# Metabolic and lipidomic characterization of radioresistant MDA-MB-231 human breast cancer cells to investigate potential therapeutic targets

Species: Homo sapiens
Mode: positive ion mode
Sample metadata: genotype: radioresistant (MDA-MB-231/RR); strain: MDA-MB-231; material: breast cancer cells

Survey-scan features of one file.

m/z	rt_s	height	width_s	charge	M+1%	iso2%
818.3	1	5.2e4	3	-	-	-
784.9	1	4.0e4	1	-	-	-
732.7	2	5.8e4	2	-	-	-
820.0	2	4.5e4	2	-	-	-
720.6	3	5.3e4	1	-	-	-
801.8	3	4.6e4	3	-	-	-
594.4	3	4.2e4	4	-	-	-
786.1	4	6.3e4	2	-	-	-
733.5	4	4.0e4	1	-	-	-
803.4	4	8.0e4	1	-	-	-
761.2	4	5.6e4	4	-	-	-
761.5	5	7.4e4	5	1	46	-
732.5	5	6.2e4	5	-	-	-
800.1	5	5.0e4	4	-	-	-
759.1	5	3.8e4	2	-	-	-
578.9	5	3.6e4	2	1	56	-
1011.1	5	1.3e5	4	-	-	-
507.6	5	6.1e4	5	-	-	-
563.2	5	4.4e4	4	-	-	-
720.5	5	4.2e4	2	-	-	-
784.9	5	4.0e4	11	-	-	-
761.6	5	6.7e4	4	1	48	-
803.9	5	5.9e4	9	-	-	-
563.3	6	3.7e4	1	-	-	-
789.7	6	3.7e4	2	-	-	-
802.0	6	6.7e4	3	-	-	-
746.5	6	3.7e4	4	-	-	-
803.5	6	9.0e4	3	-	-	-
788.3	6	7.4e4	6	-	-	-
595.0	6	4.4e4	4	-	-	-
1012.1	6	1.0e5	1	-	-	-
820.1	6	4.4e4	4	-	-	-
802.9	6	9.1e4	8	-	-	-
732.5	6	6.5e4	4	1	45	-
800.4	6	5.7e4	6	-	-	-
1009.3	6	4.2e4	8	-	-	-
758.7	6	4.8e4	6	-	-	-
760.6	6	1.2e5	5	-	-	-
786.7	7	1.3e5	9	-	-	-
758.7	7	4.2e4	3	-	-	-
817.3	7	3.6e4	3	-	-	-
1011.6	7	1.4e5	1	-	-	-
1010.5	7	6.1e4	7	-	-	-
818.7	8	4.2e4	2	-	-	-
788.5	8	5.6e4	2	-	-	-
720.3	8	4.0e4	6	1	72	-
785.9	8	3.8e4	2	-	-	-
594.9	8	3.7e4	6	-	-	-
759.8	8	4.2e4	7	-	-	-
786.8	9	1.2e5	10	-	-	-
802.5	9	7.4e4	2	-	-	-
563.1	9	3.7e4	5	-	-	-
1012.8	9	8.5e4	4	-	-	-
1012.5	9	1.1e5	4	-	-	-
760.5	9	9.9e4	2	-	-	-
786.4	9	8.7e4	1	-	-	-
803.0	10	1.0e5	6	-	-	-
761.7	10	5.7e4	3	-	-	-
758.7	10	4.1e4	8	-	-	-
1011.4	10	1.4e5	10	-	-	-
1011.7	10	1.1e5	1	-	-	-
819.2	10	6.6e4	4	-	-	-
1010.6	10	5.6e4	3	-	-	-
1011.4	10	1.4e5	2	-	-	-
800.7	10	7.4e4	3	-	-	-
802.0	10	6.6e4	3	-	-	-
785.9	10	4.8e4	2	-	-	-
585.2	10	4.6e4	5	1	43	-
610.7	10	3.8e4	11	-	-	-
732.6	11	5.1e4	4	1	44	-
817.0	11	3.7e4	9	-	-	-
732.6	11	4.2e4	1	1	54	-
720.4	11	4.6e4	7	-	-	-
818.5	11	4.5e4	6	-	-	-
804.3	11	6.0e4	9	-	-	-
1008.9	11	4.1e4	1	-	-	-
760.0	12	3.9e4	1	-	-	-
1011.6	12	1.3e5	2	-	-	-
801.8	12	5.3e4	3	-	-	-
819.5	12	4.6e4	2	-	-	-
1011.1	13	1.1e5	3	-	-	-
732.5	13	4.7e4	1	-	-	-
507.6	13	6.4e4	9	-	-	-
800.5	13	6.4e4	2	-	-	-
1010.7	13	8.0e4	1	-	-	-
732.5	13	5.3e4	3	-	-	-
684.1	13	3.6e4	2	-	-	-
563.1	13	3.7e4	5	-	-	-
786.9	13	1.3e5	14	-	-	-
761.5	13	6.0e4	7	-	-	-
787.5	14	1.1e5	11	-	-	-
895.8	14	3.6e4	8	-	-	-
801.2	14	6.8e4	13	-	-	-
563.2	14	4.0e4	8	-	-	-
732.7	14	5.5e4	1	-	-	-
1012.3	14	1.2e5	6	-	-	-
760.8	14	8.1e4	1	-	-	-
1009.5	14	4.2e4	5	-	-	-
803.9	14	5.6e4	3	-	-	-
720.4	14	4.2e4	6	1	55	-
1011.1	15	1.2e5	1	-	-	-
801.4	15	7.6e4	3	-	-	-
1013.0	15	7.3e4	3	1	37	20
787.9	15	8.5e4	8	1	66	-
761.6	15	6.2e4	5	1	50	24
801.7	15	5.1e4	2	-	-	-
802.7	15	7.9e4	2	-	-	-
818.6	15	5.7e4	4	-	-	-
800.6	15	6.1e4	3	-	-	-
895.5	15	3.7e4	9	-	-	-
760.0	16	3.7e4	2	-	-	-
1010.6	16	6.7e4	2	-	-	-
1013.4	16	6.0e4	13	-	-	-
895.7	16	4.0e4	11	-	-	-
785.9	16	4.4e4	6	-	-	-
1010.9	16	1.1e5	2	-	-	-
801.7	16	5.2e4	2	-	-	-
732.3	17	3.8e4	2	-	-	-
786.7	17	1.2e5	9	-	-	-
732.6	17	5.1e4	5	-	-	-
785.0	17	3.8e4	16	-	-	-
611.0	17	3.8e4	6	-	-	-
802.5	17	6.6e4	1	-	-	-
782.7	18	3.7e4	2	-	-	-
760.6	18	1.0e5	9	-	-	-
788.3	18	7.0e4	10	-	-	-
801.2	18	6.9e4	1	-	-	-
800.7	18	7.0e4	8	-	-	-
787.3	19	1.3e5	8	-	-	-
803.0	19	9.5e4	13	-	-	-
758.3	19	4.0e4	2	-	-	-
801.6	19	5.1e4	1	-	-	-
802.5	19	7.3e4	4	-	-	-
1013.4	19	6.3e4	11	-	-	-
594.8	19	4.4e4	11	-	-	-
507.6	19	5.8e4	6	-	-	-
800.1	19	3.9e4	4	-	-	-
804.7	19	3.8e4	8	-	-	-
784.8	19	3.8e4	7	-	-	-
819.6	19	5.0e4	6	-	-	-
609.2	19	3.6e4	10	-	-	-
818.5	20	4.7e4	5	-	-	-
732.5	20	5.2e4	3	-	-	-
758.8	20	4.4e4	3	-	-	-
1011.3	20	1.4e5	5	-	-	-
789.0	20	4.6e4	2	-	-	-
760.6	20	1.1e5	8	-	-	-
761.2	20	5.5e4	13	-	-	-
1009.3	20	4.1e4	7	-	-	-
758.2	20	3.6e4	3	-	-	-
758.7	20	4.1e4	11	-	-	-
761.7	21	5.6e4	5	-	-	-
720.4	21	5.1e4	5	-	-	-
800.3	21	4.9e4	6	-	-	-
1013.6	21	4.7e4	4	-	-	-
1010.7	21	9.3e4	1	-	-	-
801.2	21	7.1e4	6	-	-	-
594.8	21	4.0e4	9	-	-	-
786.1	21	6.5e4	2	-	-	-
1009.4	21	4.3e4	5	-	-	-
785.7	21	3.6e4	6	-	-	-
800.9	22	6.8e4	2	-	-	-
720.2	22	3.9e4	1	-	-	-
803.4	22	9.3e4	7	-	-	-
818.6	22	4.9e4	1	-	-	-
758.5	22	4.6e4	5	-	-	-
759.8	22	4.0e4	3	-	-	-
532.2	22	4.0e4	8	-	-	-
563.2	22	4.8e4	9	-	-	-
506.6	22	1.3e5	3	-	-	-
1012.9	22	9.6e4	7	-	-	-
820.0	22	4.3e4	11	-	-	-
801.4	22	6.9e4	2	-	-	-
802.4	22	6.1e4	5	-	-	-
578.6	22	3.8e4	9	-	-	-
1012.3	23	1.1e5	20	-	-	-
803.9	23	6.9e4	7	-	-	-
804.3	23	5.2e4	7	-	-	-
761.3	23	4.7e4	2	-	-	-
786.7	23	1.2e5	5	-	-	-
787.5	23	1.1e5	5	-	-	-
1010.9	23	8.7e4	1	-	-	-
732.5	23	5.2e4	3	-	-	-
759.0	23	4.0e4	7	-	-	-
610.8	23	3.9e4	17	-	-	-
895.8	23	3.7e4	2	-	-	-
758.2	24	3.8e4	4	-	-	-
732.5	24	5.5e4	5	-	-	-
819.1	24	8.0e4	5	-	-	-
610.0	24	3.7e4	2	-	-	-
720.4	24	4.1e4	5	-	-	-
563.2	24	3.9e4	5	-	-	-
803.0	25	9.9e4	11	-	-	-
1010.8	25	8.1e4	1	-	-	-
563.4	25	3.8e4	2	-	-	-
800.9	25	7.6e4	4	-	-	-
1009.2	25	3.8e4	11	1	89	-
761.4	25	6.0e4	11	-	-	-
789.1	25	5.3e4	6	1	54	-
759.9	25	4.7e4	1	-	-	-
